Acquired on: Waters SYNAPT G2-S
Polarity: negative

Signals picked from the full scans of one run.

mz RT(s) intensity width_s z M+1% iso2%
117.178 753 1.5e2 11 - - -
468.818 753 1.4e2 9 - - -
306.822 754 4.6e2 19 - - -
239.067 754 3.1e2 8 - - -
431.193 754 2.8e2 11 - - -
96.960 754 2.1e2 6 - - -
272.820 754 1.8e2 9 - - -
114.950 754 1.6e2 15 - - -
297.151 754 1.6e2 25 - - -
224.839 754 1.5e2 17 - - -
238.928 754 1.4e2 7 - - -
97.934 755 4.6e2 3 - - -
339.760 755 2.3e2 23 - - -
216.886 755 1.6e2 9 - - -
264.855 756 3.9e2 25 - - -
306.920 756 2.2e2 8 - - -
339.181 756 1.8e2 12 - - -
379.753 757 2.4e2 14 - - -
300.813 757 2.2e2 11 - - -
239.839 757 1.6e2 6 - - -
341.269 758 5.1e2 5 - - -
378.752 758 4.4e2 9 - - -
239.063 758 1.6e2 11 - - -
144.046 758 1.6e2 10 - - -
425.363 758 1.5e2 12 - - -
409.258 758 1.4e2 9 - - -
274.885 759 7.2e2 23 - - -
351.223 759 3.2e2 7 - - -
296.796 759 2.5e2 10 - - -
215.129 759 1.9e2 48 - - -
431.190 760 2.2e2 18 - - -
223.095 760 1.5e2 9 - - -
207.068 762 1.8e2 11 - - -
487.223 763 4.0e2 5 - - -
132.900 763 3.3e2 7 - - -
271.226 763 1.9e2 20 - - -
759.611 763 1.8e2 16 - - -
463.305 763 1.6e2 9 - - -
83.931 763 1.3e2 18 - - -
919.703 764 7.0e2 9 1 61 -
